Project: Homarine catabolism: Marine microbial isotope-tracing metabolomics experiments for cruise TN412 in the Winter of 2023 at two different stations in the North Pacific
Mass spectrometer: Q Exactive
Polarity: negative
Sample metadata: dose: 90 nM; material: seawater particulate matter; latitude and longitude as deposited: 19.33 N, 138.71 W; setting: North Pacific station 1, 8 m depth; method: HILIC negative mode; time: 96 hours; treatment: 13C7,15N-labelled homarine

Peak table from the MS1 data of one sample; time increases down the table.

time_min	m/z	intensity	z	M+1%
11.30	63.991	6.3e4	-	-
11.30	105.018	2.2e4	-	-
11.30	191.019	1.1e4	-	-
11.32	179.056	2.6e4	-	-
11.34	236.114	4.6e4	-	-
11.34	836.676	2.4e4	-	-
11.35	268.914	2.2e4	-	-
11.37	132.886	1.7e5	-	-
11.37	148.863	1.5e5	-	-
11.37	346.892	9.2e4	-	-
11.37	98.973	4.1e4	-	-
11.38	96.921	2.1e5	-	-
11.38	91.021	1.7e5	-	-
11.38	155.910	1.6e5	-	-
11.38	106.040	1.6e5	-	-
11.38	118.050	1.4e5	-	-
11.38	128.998	1.3e5	-	-
11.38	130.995	1.1e5	-	-
11.38	152.883	1.0e5	-	-
11.38	150.886	9.9e4	-	-
11.38	406.903	8.7e4	-	-
11.38	132.867	8.4e4	-	-
11.38	169.098	7.7e4	-	-
11.38	286.912	7.1e4	-	-
11.38	108.901	5.9e4	-	-
11.38	162.842	5.3e4	-	-
11.38	174.077	5.1e4	-	-
11.38	110.898	4.6e4	-	-
11.38	273.121	4.4e4	-	-
11.38	377.086	4.3e4	-	-
11.38	163.043	4.0e4	-	-
11.38	137.891	3.5e4	-	-
11.38	288.909	3.2e4	-	-
11.38	167.013	2.8e4	-	-
11.40	210.932	2.1e5	-	-
11.40	78.918	2.1e5	-	-
11.40	215.033	1.3e5	-	-
11.40	237.124	1.3e5	-	-
11.40	126.903	1.3e5	-	-
11.40	157.908	1.1e5	-	-
